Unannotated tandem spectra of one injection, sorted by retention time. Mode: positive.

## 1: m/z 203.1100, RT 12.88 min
<peaks>
116.1088, 490;
133.1776, 601;
143.0803, 10000;
147.0739, 1748;
161.1681, 5122;
161.9002, 3308;
175.2231, 3123;
185.1621, 3960;
185.8909, 1312
</peaks>

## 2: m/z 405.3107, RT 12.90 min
<peaks>
155.1535, 491;
169.1201, 2432;
170.1266, 10000;
170.8888, 591;
304.2749, 834;
345.2369, 773;
349.1871, 5405;
369.2851, 449;
387.3022, 3123;
388.3241, 1152
</peaks>

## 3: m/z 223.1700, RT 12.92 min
<peaks>
126.0421, 423;
137.1601, 565;
139.1140, 1345;
140.0859, 1542;
147.1794, 918;
153.0503, 847;
163.1439, 1646;
166.1693, 1450;
177.0579, 3853;
179.1880, 654;
181.2217, 995;
182.0349, 596;
187.1750, 593;
205.1908, 10000;
206.2339, 625;
207.0201, 9390;
209.0254, 438
</peaks>

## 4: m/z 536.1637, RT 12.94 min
<peaks>
149.0446, 4631;
167.0551, 1680;
221.0839, 1036;
223.0633, 955;
239.0947, 615;
281.0506, 5430;
299.0611, 10000;
341.0171, 712;
344.9758, 1998;
359.0280, 1543;
415.0355, 4050
</peaks>

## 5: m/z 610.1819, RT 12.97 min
<peaks>
149.0446, 1589;
167.0551, 565;
221.0838, 2637;
239.0945, 1548;
281.0505, 1098;
285.0089, 2827;
299.0609, 2172;
355.0692, 10000;
400.9838, 876;
415.0358, 1023;
418.9943, 806
</peaks>

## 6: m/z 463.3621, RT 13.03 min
<peaks>
343.2596, 492;
349.3404, 728;
375.3740, 831;
376.3069, 10000;
377.0462, 404;
388.3490, 480;
399.9545, 484;
401.3039, 561;
403.4857, 1523;
405.4722, 1215;
407.2815, 594;
417.3831, 905;
418.5041, 2322;
445.3429, 8330;
446.2803, 5752;
454.9995, 7324
</peaks>

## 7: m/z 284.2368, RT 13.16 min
<peaks>
133.1359, 602;
167.9915, 710;
177.1956, 634;
182.2027, 1359;
187.1690, 500;
199.9708, 739;
202.0522, 1024;
207.0674, 746;
220.2035, 590;
222.9821, 646;
224.0699, 3169;
224.9682, 1216;
227.2155, 705;
228.2035, 1361;
242.0657, 1061;
248.2861, 1880;
253.2198, 585;
256.2953, 10000;
265.2382, 876;
266.2104, 9717;
267.2455, 6074;
268.2595, 581
</peaks>

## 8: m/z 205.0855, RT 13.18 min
<peaks>
102.0635, 611;
105.1341, 684;
107.1315, 1304;
109.1464, 479;
130.1537, 1829;
134.1437, 1086;
135.1801, 6431;
143.1901, 1426;
145.0747, 1464;
147.0516, 2092;
148.0430, 1224;
149.1725, 3948;
160.1193, 522;
163.1163, 6157;
163.9875, 2888;
177.0326, 4983;
187.2277, 10000;
188.1498, 8013;
201.0979, 771;
202.0326, 1256
</peaks>

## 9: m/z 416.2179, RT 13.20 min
<peaks>
353.2529, 503;
356.2115, 1266;
357.1517, 742;
358.3140, 986;
371.3612, 2483;
374.6627, 580;
380.1699, 668;
381.3240, 603;
397.4400, 1368;
398.3438, 2622;
399.2260, 10000;
399.9580, 619
</peaks>

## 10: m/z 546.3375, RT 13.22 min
<peaks>
170.2199, 3774;
174.1273, 1531;
361.3583, 1086;
373.4377, 913;
425.4149, 10000;
426.1667, 1819;
444.1926, 1194;
456.7111, 3677;
457.5083, 9141;
461.2014, 1692;
483.5107, 3186;
485.4871, 5093;
486.3736, 4412;
487.2359, 2090;
488.6624, 1678;
501.3092, 1709;
503.0061, 2239;
510.9604, 2019;
511.9165, 1674;
528.3703, 7075;
529.4409, 8564;
537.7618, 2098
</peaks>

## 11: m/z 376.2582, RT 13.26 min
<peaks>
125.0840, 602;
157.1454, 855;
207.1568, 470;
209.2632, 690;
220.1847, 1201;
275.3109, 587;
276.2480, 403;
292.2518, 8271;
293.1886, 8205;
293.9377, 547;
299.3163, 717;
302.2797, 2976;
303.3498, 787;
317.2513, 620;
320.2046, 436;
331.3438, 697;
332.1096, 450;
340.3630, 1019;
341.3196, 1121;
358.3748, 10000;
359.2417, 4559
</peaks>

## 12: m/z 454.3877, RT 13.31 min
<peaks>
383.3804, 1080;
401.3615, 3992;
418.3952, 3008;
436.3952, 10000;
437.3140, 780
</peaks>

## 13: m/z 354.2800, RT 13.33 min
<peaks>
103.0622, 10000;
175.0573, 6226;
233.1094, 404;
336.3644, 2998;
337.2708, 3855
</peaks>

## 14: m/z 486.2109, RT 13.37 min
<peaks>
140.1507, 501;
253.2328, 480;
257.2869, 529;
353.3355, 1611;
354.3773, 1740;
366.2563, 544;
374.3835, 1428;
401.1966, 646;
405.1278, 855;
410.3845, 625;
412.2808, 671;
423.3397, 495;
426.3116, 1321;
427.1982, 972;
429.0047, 554;
445.0377, 626;
451.3335, 2137;
454.4626, 468;
468.3203, 7344;
469.2609, 10000;
477.3189, 3955;
478.0939, 1624
</peaks>

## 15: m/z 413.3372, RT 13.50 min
<peaks>
101.0593, 740;
111.0442, 859;
111.0796, 567;
123.0419, 794;
142.9467, 1183;
149.0583, 800;
159.0796, 1126;
186.0331, 750;
227.0456, 1492;
239.0465, 892;
281.2068, 775;
301.1416, 1233;
311.1819, 842;
353.2391, 617;
356.1563, 10000;
361.8427, 645;
377.3873, 607;
381.1464, 737;
384.9783, 611
</peaks>

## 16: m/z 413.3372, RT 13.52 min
<peaks>
110.9745, 808;
128.9980, 1054;
184.1116, 830;
213.2121, 995;
255.2912, 2537;
269.2234, 2646;
281.2614, 1234;
293.2799, 1130;
295.2203, 1929;
297.2896, 2025;
308.2721, 851;
313.1843, 5386;
325.3031, 1429;
339.4023, 2012;
353.3269, 2482;
355.3212, 2067;
356.1949, 2246;
357.1869, 1772;
371.3159, 2330;
383.3146, 988;
395.3204, 10000;
396.3223, 7832
</peaks>

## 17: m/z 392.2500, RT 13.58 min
<peaks>
170.1412, 1207;
171.1443, 432;
290.1821, 540;
306.1802, 512;
307.1844, 1404;
308.1968, 10000;
374.2431, 4902;
392.2521, 5854
</peaks>

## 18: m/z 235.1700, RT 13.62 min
<peaks>
112.9964, 4436;
118.0376, 570;
123.1356, 433;
135.1387, 945;
137.0626, 581;
138.0847, 1436;
147.1178, 566;
149.0493, 919;
151.0178, 2402;
161.0455, 1359;
165.0267, 3066;
175.1091, 2190;
177.1112, 851;
178.1226, 2944;
179.1593, 2043;
189.0829, 1927;
191.2315, 426;
193.1589, 1339;
207.1116, 1128;
217.1122, 10000;
218.1267, 610
</peaks>

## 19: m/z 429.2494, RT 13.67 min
<peaks>
117.1006, 665;
194.9552, 452;
208.9405, 828;
270.1710, 526;
309.2469, 756;
311.3010, 480;
313.3720, 855;
318.9856, 3149;
340.9837, 10000;
348.2382, 461;
359.1150, 568;
369.2317, 588;
370.2065, 506;
371.2248, 3318;
372.2464, 425;
373.2149, 901;
383.2749, 983;
387.3624, 515;
388.1908, 648;
411.2621, 4456;
412.3161, 1410;
420.8180, 1680
</peaks>

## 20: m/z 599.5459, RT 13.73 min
<peaks>
348.3891, 616;
460.4563, 6274;
461.4962, 712;
486.5300, 1501;
487.4732, 10000;
488.5641, 1143;
581.4088, 1021;
582.3887, 747
</peaks>

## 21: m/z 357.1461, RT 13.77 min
<peaks>
121.0525, 2095;
173.0336, 831;
179.2162, 770;
197.1070, 912;
213.1586, 1065;
219.1585, 3672;
227.2227, 916;
234.2040, 846;
235.1564, 1370;
245.2161, 1989;
255.1747, 1508;
269.2438, 1008;
283.2024, 2588;
297.1904, 4658;
299.2686, 784;
301.2009, 1772;
311.3560, 2339;
315.3453, 757;
316.2354, 892;
321.3290, 1416;
339.1480, 10000;
340.1628, 2214
</peaks>

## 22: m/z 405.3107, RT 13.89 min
<peaks>
155.0709, 601;
169.0798, 3164;
170.0845, 10000;
170.8878, 649;
187.1140, 761;
387.3249, 1171
</peaks>

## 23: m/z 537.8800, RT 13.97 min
<peaks>
149.0446, 1129;
167.0549, 432;
281.0505, 1179;
282.0513, 739;
283.0485, 508;
299.0609, 1969;
300.0616, 1472;
301.0585, 986;
304.9036, 1008;
322.9140, 2152;
360.8368, 707;
416.0350, 934;
417.0338, 949;
419.8516, 4385;
435.8451, 685;
436.8539, 845;
453.8567, 1495;
478.8646, 10000
</peaks>

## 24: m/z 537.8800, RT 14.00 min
<peaks>
281.1071, 1599;
282.1386, 1294;
283.0988, 1467;
478.1190, 418;
479.0573, 676;
504.2053, 1908;
505.2378, 4011;
519.4960, 1293;
520.2641, 6104;
521.1945, 10000;
521.9884, 688
</peaks>

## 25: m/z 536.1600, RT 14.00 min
<peaks>
149.0446, 3755;
167.0551, 1420;
221.0841, 932;
223.0632, 877;
239.0947, 603;
281.0506, 5400;
299.0612, 10000;
341.0170, 551;
344.9756, 1094;
359.0278, 1488;
415.0358, 5220;
417.8564, 558;
476.8696, 1562;
503.1069, 1223
</peaks>

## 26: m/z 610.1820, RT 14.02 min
<peaks>
149.0445, 1654;
167.0550, 676;
221.0840, 2477;
239.0945, 1642;
281.0506, 1185;
285.0090, 3247;
299.0609, 2166;
344.9757, 531;
355.0693, 10000;
400.9838, 845;
415.0353, 1007;
418.9941, 996
</peaks>

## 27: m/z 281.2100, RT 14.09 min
<peaks>
123.1256, 579;
182.2338, 704;
205.1461, 551;
206.1434, 540;
207.1023, 1226;
221.2121, 543;
223.1581, 488;
235.2245, 909;
245.2068, 1615;
263.2267, 10000;
264.2296, 866
</peaks>

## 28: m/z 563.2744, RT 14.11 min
<peaks>
195.0544, 1995;
273.1378, 2030;
363.0787, 6802;
387.1709, 2648;
405.6736, 1940;
431.3318, 2861;
461.2666, 2348;
476.3840, 2302;
478.2801, 1878;
487.2900, 4566;
499.7269, 3118;
501.1955, 3445;
503.1778, 6746;
504.1501, 6206;
505.2664, 7969;
506.1743, 2000;
514.2690, 1932;
519.3521, 5393;
527.3159, 4162;
544.8411, 5383;
545.5311, 10000;
546.4693, 3661
</peaks>

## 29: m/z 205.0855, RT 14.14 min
<peaks>
104.0511, 769;
114.1294, 644;
135.1228, 3347;
145.0726, 1886;
149.0737, 10000;
161.1906, 1344;
163.1333, 1879;
164.0652, 2274;
187.1517, 3660;
188.1238, 2903
</peaks>

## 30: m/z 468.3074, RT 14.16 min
<peaks>
184.0210, 10000;
383.0974, 1462;
450.3175, 8306;
451.3469, 2903
</peaks>

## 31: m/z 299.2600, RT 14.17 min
<peaks>
105.0333, 1208;
135.0801, 1533;
149.0594, 419;
177.1270, 472;
187.1119, 695;
195.1378, 1267;
215.1056, 524;
215.1426, 10000;
221.0956, 471;
229.1231, 503;
243.1380, 1471;
271.2049, 2222;
281.1556, 540;
281.1910, 571
</peaks>

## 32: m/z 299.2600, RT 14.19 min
<peaks>
169.1639, 760;
177.2130, 543;
187.1531, 506;
195.2312, 851;
197.2108, 953;
199.2018, 475;
215.1980, 5781;
217.2649, 653;
225.1344, 1406;
229.2548, 548;
239.2269, 1732;
242.2553, 473;
243.2123, 4419;
253.2519, 789;
255.2776, 1019;
257.1764, 2268;
257.9749, 648;
263.2457, 1015;
267.2734, 862;
271.2759, 3411;
281.2467, 10000;
282.2874, 3103
</peaks>

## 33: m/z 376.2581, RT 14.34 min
<peaks>
113.0426, 571;
195.1364, 1093;
206.2097, 584;
209.1555, 1035;
222.1265, 537;
264.1731, 830;
275.1642, 1016;
288.2206, 582;
293.1746, 6182;
299.2926, 1238;
302.2057, 2518;
315.9869, 1375;
318.2765, 877;
320.0045, 1021;
329.2205, 765;
330.3372, 735;
331.3886, 1136;
332.1338, 780;
341.2301, 3214;
358.2549, 10000;
359.2259, 6371;
360.1238, 554
</peaks>

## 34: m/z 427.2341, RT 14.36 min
<peaks>
111.0785, 1144;
129.0207, 1534;
185.2377, 507;
257.1846, 484;
269.1902, 10000;
287.2312, 1685;
295.3585, 420;
297.3676, 409;
315.3055, 1544;
367.3175, 1198;
381.2592, 877;
383.4744, 538;
391.3225, 588;
409.2753, 5869;
410.3234, 3003
</peaks>

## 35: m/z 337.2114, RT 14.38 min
<peaks>
165.1334, 437;
209.2176, 536;
263.2938, 414;
277.1516, 1338;
279.2112, 835;
281.1281, 486;
291.2545, 827;
293.2187, 474;
301.2341, 1339;
305.3138, 513;
309.1818, 539;
319.2489, 10000
</peaks>

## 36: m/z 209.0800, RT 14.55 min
<peaks>
149.0067, 7139;
163.2040, 699;
166.9895, 3684;
191.0380, 10000;
191.9677, 666
</peaks>

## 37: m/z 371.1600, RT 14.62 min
<peaks>
205.1232, 625;
259.2601, 570;
268.2704, 10000;
329.0679, 932;
353.3375, 1980;
355.1494, 700
</peaks>

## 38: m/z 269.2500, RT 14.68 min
<peaks>
109.1017, 2522;
123.1084, 2269;
127.0996, 2603;
137.1823, 1743;
141.1413, 410;
149.0705, 567;
151.2001, 1055;
163.1466, 1000;
169.0476, 431;
177.1758, 781;
207.2313, 405;
209.1673, 995;
211.2325, 552;
213.1619, 764;
223.2305, 832;
225.2545, 676;
233.2233, 9688;
251.2148, 10000;
252.2625, 531
</peaks>

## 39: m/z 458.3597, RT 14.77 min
<peaks>
181.1877, 905;
255.2007, 1063;
285.3274, 866;
287.2984, 923;
289.2544, 1178;
356.3475, 1309;
361.3002, 1383;
373.2658, 1597;
374.2033, 1364;
389.3431, 990;
398.4373, 2096;
400.4234, 6577;
401.4639, 1278;
403.3217, 1188;
413.4442, 966;
415.1869, 902;
422.4908, 1573;
423.4202, 1720;
440.3646, 10000;
441.3445, 7764;
449.1365, 1360;
450.0449, 3074
</peaks>

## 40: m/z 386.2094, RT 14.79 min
<peaks>
313.1929, 2969;
323.2627, 514;
326.1498, 412;
351.3797, 690;
368.4014, 3318;
369.2412, 10000;
377.3590, 529
</peaks>

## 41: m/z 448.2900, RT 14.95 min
<peaks>
279.3299, 439;
328.3968, 465;
336.2803, 520;
387.9901, 656;
389.1731, 611;
390.2690, 10000;
393.1586, 1565;
405.2714, 427;
429.2475, 573;
430.2694, 4329;
431.2924, 2671;
432.2292, 1410;
440.0793, 1436
</peaks>

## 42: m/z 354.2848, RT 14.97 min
<peaks>
103.0451, 10000;
175.0984, 5967;
280.3230, 402;
296.1452, 437;
336.2093, 2041;
337.2211, 4260
</peaks>

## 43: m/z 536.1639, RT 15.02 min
<peaks>
149.0445, 4783;
167.0550, 1793;
221.0839, 1008;
223.0631, 956;
239.0942, 631;
281.0503, 5459;
299.0609, 10000;
341.0169, 820;
344.9754, 2166;
359.0275, 1487;
415.0352, 4058;
476.8695, 416
</peaks>

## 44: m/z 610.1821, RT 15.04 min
<peaks>
149.0445, 1641;
167.0551, 653;
221.0838, 2532;
239.0943, 1500;
281.0505, 1126;
285.0089, 2971;
299.0609, 2209;
344.9759, 550;
355.0691, 10000;
400.9839, 994;
415.0346, 899;
418.9936, 814;
431.2163, 521
</peaks>

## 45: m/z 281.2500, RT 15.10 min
<peaks>
123.1066, 499;
149.1500, 438;
151.1330, 479;
181.1708, 609;
205.0521, 519;
206.0669, 1138;
207.1258, 2881;
221.2215, 1381;
223.1782, 428;
224.2584, 635;
238.2779, 474;
239.2241, 659;
245.1991, 1992;
263.2601, 10000;
264.1935, 808
</peaks>

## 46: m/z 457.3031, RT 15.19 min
<peaks>
90.8725, 1433;
123.1161, 3776;
146.9813, 6670;
149.0612, 2269;
233.8983, 1605;
255.1244, 1740;
256.1620, 1702;
299.1656, 1899;
311.2585, 3918;
337.2194, 1850;
345.2468, 1902;
372.1648, 10000
</peaks>

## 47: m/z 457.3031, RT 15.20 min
<peaks>
286.2794, 533;
288.2150, 719;
372.0345, 681;
386.4403, 1434;
397.1732, 746;
399.3999, 10000;
400.2206, 687;
401.3094, 579;
439.3858, 3875;
440.4155, 532
</peaks>

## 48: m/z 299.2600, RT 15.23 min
<peaks>
149.1853, 676;
199.1091, 10000;
221.2829, 522;
229.1639, 529;
239.1530, 2152;
243.1796, 781;
253.2682, 914;
255.1019, 439;
257.2472, 881;
281.2947, 3662;
282.3420, 4075
</peaks>

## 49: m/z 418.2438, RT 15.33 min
<peaks>
270.2422, 430;
372.3310, 756;
381.3900, 3210;
382.3734, 10000;
399.4259, 501;
400.3881, 1476
</peaks>

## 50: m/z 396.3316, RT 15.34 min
<peaks>
106.8966, 591;
110.8583, 446;
133.0854, 10000;
141.0880, 470;
149.0592, 620;
151.0968, 787;
162.0706, 410;
177.1116, 1948;
207.1415, 499;
224.2365, 941;
239.1481, 3533;
273.2469, 459;
319.8964, 441;
337.2042, 898;
377.3527, 585;
379.3071, 1650
</peaks>

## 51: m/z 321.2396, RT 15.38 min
<peaks>
137.1440, 853;
149.1862, 764;
181.0954, 778;
191.1397, 800;
195.2316, 1385;
199.1157, 570;
219.2511, 546;
233.0466, 683;
235.1098, 839;
239.0540, 534;
243.1520, 1175;
247.2055, 635;
261.1381, 1674;
263.2239, 1265;
264.2460, 602;
265.2586, 726;
275.3427, 1523;
277.1218, 1215;
285.2824, 1031;
293.3309, 692;
303.2078, 10000;
304.2579, 1394
</peaks>

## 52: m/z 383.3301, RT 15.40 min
<peaks>
135.1197, 646;
149.0678, 765;
161.1769, 496;
189.2249, 557;
215.2697, 522;
243.2993, 481;
247.3028, 625;
253.2510, 437;
255.2273, 808;
257.1427, 818;
261.2599, 844;
271.2622, 843;
273.2330, 638;
283.2937, 834;
301.3517, 1266;
309.3173, 601;
323.2686, 858;
327.2722, 1199;
337.3488, 437;
347.4319, 603;
365.3062, 10000;
366.3259, 881
</peaks>

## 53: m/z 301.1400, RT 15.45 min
<peaks>
140.1490, 2686;
149.1399, 1086;
161.1011, 825;
163.2057, 699;
199.0287, 861;
201.1151, 1141;
203.1501, 856;
213.1401, 757;
227.2276, 1282;
229.2639, 601;
241.2464, 681;
244.2066, 904;
245.1841, 1990;
255.2361, 1835;
257.2253, 814;
259.2064, 2273;
266.2179, 816;
272.2419, 898;
273.1602, 1654;
283.2155, 10000;
284.2023, 643;
291.7686, 878
</peaks>

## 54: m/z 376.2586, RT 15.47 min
<peaks>
293.2785, 2056;
302.2473, 405;
316.2821, 434;
331.1210, 417;
341.2762, 571;
358.2499, 10000;
359.1873, 3495
</peaks>

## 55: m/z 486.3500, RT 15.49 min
<peaks>
116.1488, 4326;
123.0472, 435;
198.2362, 524;
199.0639, 673;
367.1486, 480;
399.2454, 10000;
400.0712, 412;
401.2171, 667;
425.9957, 475;
427.1743, 833;
428.2916, 748;
438.3188, 1031;
439.4284, 1926;
451.3494, 757;
468.1577, 2327;
469.2814, 6133
</peaks>

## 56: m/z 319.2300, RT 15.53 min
<peaks>
135.0378, 884;
137.1147, 5488;
149.1385, 1016;
161.1299, 774;
165.1281, 1035;
179.1105, 2479;
197.0739, 10000;
259.1702, 603;
261.1634, 1063;
273.3264, 644;
283.1729, 458;
291.1894, 522;
301.1801, 6167;
302.1472, 740
</peaks>

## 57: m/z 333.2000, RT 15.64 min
<peaks>
109.1435, 505;
135.0623, 2487;
149.0072, 4438;
151.1763, 495;
163.2058, 623;
175.1913, 527;
183.1662, 5269;
189.0782, 3708;
193.2221, 1558;
203.1756, 1571;
207.2627, 914;
221.2135, 524;
233.1304, 632;
249.2303, 587;
259.1651, 2886;
269.2734, 711;
273.2449, 971;
277.2967, 622;
287.2284, 3064;
305.2783, 3076;
315.2361, 10000;
316.3091, 1078
</peaks>

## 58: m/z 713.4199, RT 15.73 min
<peaks>
158.9939, 468;
216.0963, 9497;
242.1184, 410;
298.2002, 5396;
416.2529, 1548;
459.3518, 469;
499.3266, 10000;
500.3351, 668;
538.4563, 835;
581.4166, 4722
</peaks>

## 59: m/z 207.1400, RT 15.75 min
<peaks>
91.1123, 3628;
124.1362, 1587;
125.0008, 468;
129.0025, 10000;
135.1774, 571;
137.0943, 952;
138.1636, 789;
147.1180, 742;
149.1675, 1613;
150.1435, 466;
151.1557, 1631;
163.2093, 1136;
164.1447, 1013;
164.9048, 687;
179.1833, 469;
189.1135, 5737
</peaks>

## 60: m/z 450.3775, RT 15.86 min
<peaks>
145.0185, 1327;
217.0641, 489;
289.1640, 1998;
361.2776, 572;
432.7255, 1436;
433.3783, 10000
</peaks>

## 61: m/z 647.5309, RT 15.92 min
<peaks>
140.1646, 406;
396.3834, 662;
508.4825, 6592;
526.5181, 1046;
535.4653, 10000;
600.6348, 3372;
629.5674, 1164
</peaks>

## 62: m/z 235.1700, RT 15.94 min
<peaks>
83.0827, 1345;
97.1359, 3601;
113.1388, 453;
118.1610, 870;
135.1145, 568;
137.1384, 1185;
138.1556, 1598;
147.0623, 614;
149.1840, 491;
151.0541, 5498;
161.1440, 1089;
163.1947, 400;
165.0791, 8540;
175.1338, 1268;
177.1023, 924;
178.1548, 2494;
179.1660, 4556;
189.2263, 1212;
193.1166, 1855;
207.2040, 1577;
217.1666, 10000;
218.0559, 790
</peaks>

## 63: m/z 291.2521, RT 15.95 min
<peaks>
97.1010, 446;
133.0856, 1389;
135.0801, 955;
149.0593, 1473;
151.0961, 1958;
175.1115, 869;
179.0699, 933;
189.0906, 2185;
189.1271, 728;
191.1063, 1061;
193.0856, 1267;
203.1063, 2980;
203.1425, 614;
207.1011, 1500;
213.0906, 621;
215.1426, 601;
217.1217, 696;
217.1584, 444;
221.1165, 473;
245.1895, 4124;
255.1738, 948;
273.1845, 10000
</peaks>

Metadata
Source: Homo sapiens
Instrument: LTQ Orbitrap Velos
Study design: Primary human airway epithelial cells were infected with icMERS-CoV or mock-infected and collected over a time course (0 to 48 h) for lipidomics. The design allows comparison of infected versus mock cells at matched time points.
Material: primary human airway epithelial cells
Extract: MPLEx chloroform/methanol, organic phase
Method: lipidomics, positive mode, LTQ Orbitrap Velos, HSS T3 column
Time: 48 h
Treatment: mock infection
Project: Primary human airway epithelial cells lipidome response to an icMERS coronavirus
